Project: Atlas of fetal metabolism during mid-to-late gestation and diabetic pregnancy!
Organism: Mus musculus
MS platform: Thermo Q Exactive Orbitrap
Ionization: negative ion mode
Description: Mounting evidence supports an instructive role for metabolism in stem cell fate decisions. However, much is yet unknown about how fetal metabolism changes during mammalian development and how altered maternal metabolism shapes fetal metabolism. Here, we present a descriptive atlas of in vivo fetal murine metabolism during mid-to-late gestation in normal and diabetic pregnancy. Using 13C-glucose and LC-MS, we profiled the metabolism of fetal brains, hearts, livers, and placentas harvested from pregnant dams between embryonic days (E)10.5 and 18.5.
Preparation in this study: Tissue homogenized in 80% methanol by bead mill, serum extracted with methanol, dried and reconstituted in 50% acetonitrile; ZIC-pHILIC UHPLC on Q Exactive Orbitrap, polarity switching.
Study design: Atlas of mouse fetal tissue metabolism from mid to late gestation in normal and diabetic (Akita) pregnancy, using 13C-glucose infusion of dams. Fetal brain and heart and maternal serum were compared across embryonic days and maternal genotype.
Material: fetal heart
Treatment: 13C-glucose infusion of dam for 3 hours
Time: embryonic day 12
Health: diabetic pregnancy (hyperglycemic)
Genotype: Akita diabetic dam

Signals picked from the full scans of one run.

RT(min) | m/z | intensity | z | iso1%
5.44 | 485.0451 | 2.5e4 | - | -
5.44 | 865.1165 | 2.2e4 | - | -
5.44 | 510.0451 | 2.2e4 | - | -
5.44 | 105.9346 | 2.2e4 | - | -
5.44 | 387.1057 | 2.1e4 | - | -
5.44 | 618.1546 | 1.7e4 | - | -
5.44 | 171.0288 | 1.6e4 | - | -
5.49 | 610.1693 | 2.2e5 | 1 | 16
5.49 | 399.0530 | 1.9e5 | 1 | 12
5.49 | 198.9606 | 1.7e5 | - | -
5.49 | 199.0547 | 1.5e5 | - | -
5.49 | 199.1101 | 1.5e5 | - | -
5.49 | 406.0714 | 1.3e5 | - | -
5.49 | 199.0163 | 1.3e5 | - | -
5.49 | 199.0746 | 1.1e5 | - | -
5.49 | 399.1650 | 9.1e4 | - | -
5.49 | 629.0946 | 8.0e4 | 1 | 35
5.49 | 146.0810 | 6.6e4 | - | -
5.49 | 843.1347 | 6.0e4 | - | -
5.49 | 821.1539 | 6.0e4 | - | -
5.49 | 502.0591 | 5.3e4 | - | -
5.49 | 99.0068 | 5.0e4 | - | -
5.49 | 203.0299 | 4.4e4 | - | -
5.49 | 182.9445 | 3.8e4 | - | -
5.49 | 217.1075 | 3.7e4 | - | -
5.49 | 298.9626 | 3.5e4 | - | -
5.49 | 510.1498 | 3.2e4 | - | -
5.49 | 254.5714 | 2.9e4 | - | -
5.49 | 854.1763 | 2.6e4 | - | -
5.49 | 837.1206 | 2.3e4 | - | -
5.49 | 250.1444 | 2.2e4 | - | -
5.49 | 77.0131 | 2.0e4 | - | -
5.49 | 161.0079 | 1.9e4 | - | -
5.49 | 237.1338 | 1.5e4 | - | -
5.54 | 198.9624 | 1.8e5 | - | -
5.54 | 199.0571 | 1.4e5 | - | -
5.54 | 199.0211 | 1.1e5 | - | -
5.54 | 182.9382 | 9.8e4 | - | -
5.54 | 632.1503 | 8.9e4 | - | -
5.54 | 437.0392 | 7.8e4 | - | -
5.54 | 399.1724 | 7.0e4 | - | -
5.54 | 157.0243 | 7.0e4 | - | -
5.54 | 254.9948 | 6.9e4 | - | -
5.54 | 183.0279 | 5.3e4 | - | -
5.54 | 429.0492 | 5.1e4 | - | -
5.54 | 398.0537 | 4.6e4 | - | -
5.54 | 357.0702 | 4.3e4 | - | -
5.54 | 182.9819 | 4.1e4 | - | -
5.54 | 182.9741 | 4.1e4 | - | -
5.54 | 184.9518 | 3.6e4 | - | -
5.54 | 317.0177 | 3.6e4 | - | -
5.54 | 569.1634 | 3.1e4 | - | -
5.54 | 297.0142 | 3.0e4 | - | -
5.54 | 166.0216 | 3.0e4 | - | -
5.54 | 190.9479 | 2.9e4 | - | -
5.54 | 829.1386 | 2.9e4 | - | -
5.54 | 184.9890 | 2.8e4 | - | -
5.54 | 172.9972 | 2.3e4 | - | -
5.54 | 634.2037 | 1.9e4 | - | -
5.54 | 191.0006 | 1.6e4 | - | -
5.54 | 219.0766 | 1.5e4 | - | -
5.54 | 615.0155 | 1.5e4 | - | -
5.54 | 79.9650 | 1.5e4 | - | -
5.60 | 443.0459 | 1.1e5 | - | -
5.60 | 302.0146 | 8.5e4 | - | -
5.60 | 182.8970 | 5.8e4 | - | -
5.60 | 182.9792 | 4.4e4 | - | -
5.60 | 199.0599 | 4.2e4 | - | -
5.60 | 191.0259 | 4.1e4 | - | -
5.60 | 315.0023 | 4.0e4 | - | -
5.60 | 433.0200 | 2.9e4 | - | -
5.60 | 191.0884 | 2.7e4 | - | -
5.60 | 644.0943 | 2.4e4 | - | -
5.60 | 428.0529 | 2.3e4 | - | -
5.60 | 608.1158 | 2.1e4 | - | -
5.60 | 465.0271 | 2.0e4 | - | -
5.60 | 244.1187 | 2.0e4 | - | -
5.60 | 821.2578 | 1.8e4 | - | -
5.65 | 85.0281 | 1.6e5 | - | -
5.65 | 182.9877 | 1.1e5 | - | -
5.65 | 99.0073 | 8.5e4 | - | -
5.65 | 324.0518 | 6.3e4 | - | -
5.65 | 413.0458 | 3.7e4 | - | -
5.65 | 199.0789 | 3.4e4 | - | -
5.65 | 182.9469 | 3.3e4 | - | -
5.65 | 338.0314 | 3.1e4 | - | -
5.65 | 438.1377 | 2.9e4 | - | -
5.65 | 261.0055 | 2.4e4 | - | -
5.65 | 109.0046 | 2.0e4 | - | -
5.65 | 212.0922 | 1.9e4 | - | -
5.65 | 203.0549 | 1.9e4 | - | -
5.65 | 117.0675 | 1.7e4 | - | -
5.65 | 654.1332 | 1.3e4 | - | -
5.70 | 433.1221 | 2.3e5 | 1 | 19
5.70 | 632.1719 | 1.9e5 | 1 | 47
5.70 | 380.9882 | 1.3e5 | 1 | 12
5.70 | 182.9354 | 1.2e5 | - | -
5.70 | 150.0409 | 1.1e5 | - | -
5.70 | 576.1621 | 1.1e5 | 1 | 20
5.70 | 351.0705 | 7.8e4 | - | -
5.70 | 420.1269 | 7.8e4 | - | -
5.70 | 128.0704 | 6.2e4 | - | -
5.70 | 184.9669 | 6.1e4 | - | -
5.70 | 127.0751 | 4.0e4 | - | -
5.70 | 137.0263 | 3.6e4 | - | -
5.70 | 373.1009 | 3.6e4 | - | -
5.70 | 346.0338 | 2.5e4 | - | -
5.70 | 113.0343 | 2.5e4 | - | -
5.70 | 510.9583 | 2.4e4 | - | -
5.70 | 432.1065 | 2.3e4 | - | -
5.70 | 158.0278 | 2.3e4 | - | -
5.70 | 129.0128 | 2.0e4 | - | -
5.70 | 402.1066 | 1.9e4 | - | -
5.70 | 155.1067 | 1.5e4 | - | -
5.75 | 450.9795 | 1.2e5 | - | -
5.75 | 182.9907 | 1.1e5 | - | -
5.75 | 388.0807 | 9.6e4 | - | -
5.75 | 215.0553 | 7.8e4 | - | -
5.75 | 261.0118 | 7.0e4 | - | -
5.75 | 93.0438 | 6.5e4 | - | -
5.75 | 244.0651 | 5.5e4 | - | -
5.75 | 379.9918 | 3.8e4 | - | -
5.75 | 116.0839 | 3.6e4 | - | -
5.75 | 435.0887 | 3.4e4 | - | -
5.75 | 129.0339 | 3.1e4 | - | -
5.75 | 324.9928 | 3.0e4 | - | -
5.75 | 329.0873 | 2.7e4 | - | -
5.75 | 326.9834 | 2.5e4 | - | -
5.75 | 231.1231 | 2.4e4 | - | -
5.75 | 379.1004 | 2.4e4 | - | -
5.75 | 286.9912 | 2.4e4 | - | -
5.75 | 305.0012 | 2.3e4 | - | -
5.75 | 267.0507 | 2.2e4 | - | -
5.75 | 125.0959 | 2.1e4 | - | -
5.75 | 598.1437 | 2.1e4 | - | -
5.75 | 111.0075 | 2.0e4 | - | -
5.75 | 245.0662 | 1.9e4 | - | -
5.75 | 116.0670 | 1.8e4 | - | -
5.75 | 235.1208 | 1.8e4 | - | -
5.80 | 372.9701 | 2.4e5 | 1 | 13
5.80 | 152.9946 | 1.4e5 | - | -
5.80 | 173.0556 | 1.2e5 | - | -
5.80 | 152.5334 | 7.5e4 | - | -
5.80 | 371.9739 | 6.0e4 | - | -
5.80 | 191.0476 | 5.5e4 | - | -
5.80 | 208.0275 | 4.4e4 | - | -
5.80 | 143.0450 | 4.1e4 | - | -
5.80 | 184.9873 | 3.8e4 | - | -
5.80 | 190.9876 | 3.6e4 | - | -
5.80 | 364.9843 | 3.0e4 | - | -
5.80 | 213.0010 | 2.3e4 | - | -
5.80 | 182.9764 | 2.3e4 | - | -
5.80 | 131.0701 | 2.3e4 | - | -
5.80 | 129.0005 | 2.3e4 | - | -
5.80 | 279.0981 | 2.0e4 | - | -
5.80 | 450.9474 | 1.8e4 | - | -
5.80 | 402.9699 | 1.6e4 | - | -
5.80 | 204.0296 | 1.4e4 | - | -
5.86 | 239.5661 | 2.5e5 | 2 | 17
5.86 | 293.9968 | 1.2e5 | - | -
5.86 | 233.0773 | 9.1e4 | - | -
5.86 | 230.0098 | 6.6e4 | - | -
5.86 | 165.0757 | 5.6e4 | - | -
5.86 | 398.0995 | 4.9e4 | - | -
5.86 | 185.0559 | 4.0e4 | - | -
5.86 | 217.0711 | 3.8e4 | - | -
5.86 | 126.0018 | 3.5e4 | - | -
5.86 | 390.9804 | 2.6e4 | - | -
5.86 | 356.0916 | 2.4e4 | - | -
5.86 | 215.0466 | 2.4e4 | - | -
5.86 | 220.0820 | 2.2e4 | - | -
5.86 | 296.0729 | 2.1e4 | - | -
5.86 | 94.9698 | 1.8e4 | - | -
5.86 | 365.1217 | 1.6e4 | - | -
5.91 | 122.9745 | 2.7e5 | - | -
5.91 | 151.0249 | 1.5e5 | - | -
5.91 | 192.0868 | 1.4e5 | - | -
5.91 | 206.0459 | 1.2e5 | - | -
5.91 | 250.0362 | 1.0e5 | - | -
5.91 | 189.0757 | 8.3e4 | - | -
5.91 | 114.0409 | 7.2e4 | - | -
5.91 | 198.9536 | 6.2e4 | - | -
5.91 | 374.1022 | 5.7e4 | - | -
5.91 | 258.9206 | 5.4e4 | - | -
5.91 | 276.9312 | 5.1e4 | - | -
5.91 | 114.0499 | 4.7e4 | - | -
5.91 | 391.5707 | 4.2e4 | - | -
5.91 | 182.9298 | 3.9e4 | - | -
5.91 | 502.1214 | 3.8e4 | - | -
5.91 | 377.1406 | 3.7e4 | - | -
5.91 | 134.9718 | 3.7e4 | - | -
5.91 | 298.9131 | 2.8e4 | - | -
5.91 | 290.0289 | 2.7e4 | - | -
5.91 | 363.1193 | 2.4e4 | - | -
5.91 | 172.0455 | 2.3e4 | - | -
5.91 | 166.0459 | 2.2e4 | - | -
5.91 | 194.9392 | 2.0e4 | - | -
5.91 | 188.9383 | 1.9e4 | - | -
5.96 | 140.9851 | 1.8e5 | - | -
5.96 | 168.0768 | 1.7e5 | - | -
5.96 | 784.1489 | 9.7e4 | 1 | 36
5.96 | 182.9551 | 9.2e4 | - | -
5.96 | 177.0395 | 8.6e4 | - | -
5.96 | 152.0010 | 7.7e4 | - | -
5.96 | 122.9663 | 6.0e4 | - | -
5.96 | 235.9530 | 5.8e4 | - | -
5.96 | 288.0209 | 4.6e4 | - | -
5.96 | 139.0058 | 4.5e4 | - | -
5.96 | 336.8981 | 4.5e4 | - | -
5.96 | 154.0473 | 4.4e4 | - | -
5.96 | 173.9566 | 4.0e4 | - | -
5.96 | 188.0233 | 3.6e4 | - | -
5.96 | 210.0432 | 3.2e4 | - | -
5.96 | 343.0628 | 3.2e4 | - | -
5.96 | 238.0303 | 3.0e4 | - | -
5.96 | 242.1028 | 2.7e4 | - | -
5.96 | 411.0919 | 2.6e4 | - | -
5.96 | 140.9769 | 2.5e4 | - | -
5.96 | 115.0517 | 2.3e4 | - | -
5.96 | 298.0598 | 2.1e4 | - | -
5.96 | 272.0183 | 2.1e4 | - | -
5.96 | 225.0545 | 2.0e4 | - | -
5.96 | 138.9403 | 1.6e4 | - | -
5.96 | 220.9355 | 1.6e4 | - | -
5.96 | 266.0108 | 1.2e4 | - | -
6.02 | 179.0341 | 2.6e5 | - | -
6.02 | 282.0840 | 1.1e5 | - | -
6.02 | 187.1078 | 9.3e4 | - | -
6.02 | 114.0679 | 8.0e4 | - | -
6.02 | 154.9461 | 5.5e4 | - | -
6.02 | 114.0508 | 5.1e4 | - | -
6.02 | 232.9239 | 4.1e4 | - | -
6.02 | 114.0516 | 3.5e4 | - | -
6.02 | 114.0223 | 3.2e4 | - | -
6.02 | 206.0659 | 2.8e4 | - | -
6.02 | 406.9017 | 2.6e4 | - | -
6.02 | 208.9339 | 2.3e4 | - | -
6.02 | 302.1353 | 2.3e4 | - | -
6.02 | 253.0189 | 2.0e4 | - | -
6.02 | 249.0611 | 1.8e4 | - | -
6.02 | 310.1293 | 1.7e4 | - | -
6.02 | 112.0391 | 1.7e4 | - | -
6.02 | 189.0032 | 1.6e4 | - | -
6.02 | 94.9761 | 1.6e4 | - | -
6.02 | 148.0603 | 1.5e4 | - | -
6.07 | 391.1540 | 2.5e5 | 1 | 16
6.07 | 354.0313 | 1.2e5 | - | -
6.07 | 420.1440 | 1.1e5 | 1 | 18
6.07 | 300.0390 | 1.1e5 | - | -
6.07 | 192.0503 | 9.1e4 | - | -
6.07 | 212.0226 | 6.9e4 | - | -
6.07 | 242.0410 | 6.7e4 | - | -
6.07 | 413.1357 | 5.6e4 | - | -
6.07 | 152.0201 | 5.4e4 | - | -
6.07 | 171.0765 | 5.3e4 | - | -
6.07 | 175.0715 | 5.0e4 | - | -
6.07 | 200.0226 | 4.1e4 | - | -
6.07 | 218.0217 | 3.8e4 | - | -
6.07 | 114.0873 | 3.6e4 | - | -
6.07 | 193.0499 | 2.5e4 | - | -
6.07 | 162.0477 | 2.4e4 | - | -
6.07 | 174.9537 | 2.4e4 | - | -
6.07 | 180.0919 | 2.3e4 | - | -
6.07 | 254.0335 | 2.1e4 | - | -
6.07 | 341.2187 | 2.1e4 | - | -
6.07 | 246.0217 | 2.0e4 | - | -
6.07 | 305.0108 | 1.9e4 | - | -
6.07 | 404.1127 | 1.9e4 | - | -
6.07 | 245.1026 | 1.8e4 | - | -
6.07 | 185.1538 | 1.5e4 | - | -
6.07 | 136.9901 | 1.4e4 | - | -
6.13 | 170.9958 | 2.1e5 | - | -
6.13 | 383.1219 | 1.4e5 | - | -
6.13 | 131.0450 | 1.4e5 | - | -
6.13 | 88.0390 | 1.3e5 | - | -
6.13 | 215.0917 | 1.1e5 | - | -
6.13 | 302.0171 | 8.3e4 | - | -
6.13 | 185.0807 | 7.0e4 | - | -
6.13 | 222.0435 | 4.4e4 | - | -
6.13 | 154.0245 | 4.3e4 | - | -
6.13 | 320.0789 | 3.1e4 | - | -
6.13 | 114.0699 | 3.0e4 | - | -
6.13 | 166.0169 | 2.2e4 | - | -
6.13 | 233.0662 | 2.1e4 | - | -
6.13 | 358.1072 | 2.0e4 | - | -
6.13 | 362.1354 | 1.8e4 | - | -
6.13 | 127.9977 | 1.6e4 | - | -
6.13 | 386.1814 | 1.4e4 | - | -
6.18 | 252.1085 | 2.8e5 | 1 | 9
6.18 | 128.0089 | 2.4e5 | - | -
6.18 | 270.0650 | 1.7e5 | - | -
6.18 | 339.1915 | 9.4e4 | - | -
6.18 | 224.0396 | 8.0e4 | - | -
6.18 | 363.1532 | 7.9e4 | - | -
6.18 | 162.0217 | 6.9e4 | - | -
6.18 | 118.0496 | 5.8e4 | - | -
6.18 | 323.0981 | 5.2e4 | - | -
6.18 | 135.0219 | 4.9e4 | - | -
6.18 | 249.1259 | 4.4e4 | - | -
6.18 | 361.1740 | 4.0e4 | - | -
6.18 | 141.0657 | 3.6e4 | - | -
6.18 | 205.0820 | 3.5e4 | - | -
6.18 | 174.0763 | 3.3e4 | - | -
6.18 | 180.0376 | 3.2e4 | - | -
6.18 | 280.1205 | 3.0e4 | - | -
6.18 | 304.0799 | 2.7e4 | - | -
6.18 | 154.0133 | 2.5e4 | - | -
6.18 | 86.0234 | 2.2e4 | - | -
6.18 | 326.0617 | 2.2e4 | - | -
6.18 | 132.0653 | 2.1e4 | - | -
6.18 | 242.1141 | 2.1e4 | - | -
6.18 | 160.0453 | 2.0e4 | - | -
6.18 | 163.0388 | 2.0e4 | - | -
6.18 | 176.0231 | 1.8e4 | - | -
6.18 | 193.0708 | 1.7e4 | - | -
6.18 | 174.0398 | 1.7e4 | - | -
6.18 | 223.0434 | 1.6e4 | - | -
6.18 | 146.0618 | 1.5e4 | - | -
6.18 | 70.0285 | 1.5e4 | - | -
6.24 | 341.1711 | 2.8e5 | 1 | 17
6.24 | 132.0290 | 2.0e5 | - | -
6.24 | 229.0475 | 1.6e5 | - | -
6.24 | 135.0107 | 1.1e5 | - | -
6.24 | 155.0198 | 8.8e4 | - | -
6.24 | 263.0930 | 8.1e4 | - | -
6.24 | 295.0837 | 7.8e4 | - | -
6.24 | 159.0764 | 6.9e4 | - | -
6.24 | 162.0396 | 5.5e4 | - | -
6.24 | 277.0860 | 5.3e4 | - | -
6.24 | 145.0606 | 5.1e4 | - | -
6.24 | 502.2761 | 4.9e4 | - | -
6.24 | 182.9965 | 4.6e4 | - | -
6.24 | 201.0871 | 3.5e4 | - | -
6.24 | 180.5342 | 3.3e4 | - | -
6.24 | 524.2581 | 3.0e4 | - | -
6.24 | 268.1028 | 3.0e4 | - | -
6.24 | 334.0805 | 3.0e4 | - | -
6.24 | 169.0494 | 2.7e4 | - | -
6.24 | 552.2586 | 2.5e4 | - | -
6.24 | 263.0770 | 2.1e4 | - | -
6.24 | 241.0937 | 1.9e4 | - | -
6.24 | 256.0855 | 1.7e4 | - | -
6.24 | 100.0391 | 1.7e4 | - | -
6.24 | 312.1715 | 1.3e4 | - | -
6.29 | 99.0438 | 2.1e5 | - | -
6.29 | 141.0156 | 1.5e5 | - | -
6.29 | 348.0865 | 1.2e5 | - | -
6.29 | 135.0451 | 9.7e4 | - | -
6.29 | 167.0120 | 7.1e4 | - | -
6.29 | 160.0967 | 6.9e4 | - | -
6.29 | 205.0708 | 6.9e4 | - | -
6.29 | 362.0772 | 6.8e4 | - | -
6.29 | 381.2234 | 6.4e4 | - | -
6.29 | 383.2028 | 5.8e4 | - | -
6.29 | 199.1079 | 5.3e4 | - | -
6.29 | 542.3282 | 4.0e4 | - | -
6.29 | 500.2972 | 3.9e4 | - | -
6.29 | 135.0498 | 3.8e4 | - | -
6.29 | 204.0870 | 3.5e4 | - | -
6.29 | 178.1077 | 3.5e4 | - | -
6.29 | 544.3076 | 3.3e4 | - | -
6.29 | 417.1511 | 3.1e4 | - | -
6.29 | 114.0184 | 3.0e4 | - | -
6.29 | 97.0258 | 3.0e4 | - | -
6.29 | 176.0557 | 2.4e4 | - | -
6.29 | 307.1192 | 2.1e4 | - | -
6.29 | 339.1098 | 2.1e4 | - | -
6.29 | 325.1435 | 2.0e4 | - | -
6.29 | 174.9913 | 1.9e4 | - | -
6.29 | 171.0401 | 1.8e4 | - | -
6.29 | 110.0234 | 1.7e4 | - | -
6.29 | 144.1018 | 1.7e4 | - | -
6.29 | 137.0232 | 1.3e4 | - | -
6.34 | 73.0281 | 1.6e5 | - | -
6.34 | 262.1293 | 1.3e5 | - | -
6.34 | 327.1589 | 1.2e5 | - | -
6.34 | 185.0057 | 1.0e5 | - | -
6.34 | 308.1154 | 8.2e4 | - | -
6.34 | 203.1029 | 7.1e4 | - | -
6.34 | 225.0373 | 6.8e4 | - | -
6.34 | 146.0810 | 5.5e4 | - | -
6.34 | 83.0125 | 5.3e4 | - | -
6.34 | 135.0329 | 4.9e4 | - | -
6.34 | 360.1301 | 4.3e4 | - | -
6.34 | 290.0681 | 4.3e4 | - | -
6.34 | 171.9991 | 4.2e4 | - | -
6.34 | 290.0878 | 3.7e4 | - | -
6.34 | 160.0603 | 3.2e4 | - | -
6.34 | 206.1024 | 3.2e4 | - | -
6.34 | 94.9916 | 3.1e4 | - | -
6.34 | 344.1322 | 2.8e4 | - | -
6.34 | 139.0366 | 2.8e4 | - | -
6.34 | 260.1499 | 2.7e4 | - | -
6.34 | 182.8996 | 2.6e4 | - | -
6.34 | 198.0761 | 2.3e4 | - | -
6.39 | 353.1560 | 1.4e5 | - | -
6.39 | 344.1013 | 1.2e5 | - | -
6.39 | 203.0917 | 1.1e5 | - | -
6.39 | 96.9761 | 8.9e4 | - | -
6.39 | 155.9926 | 7.4e4 | - | -
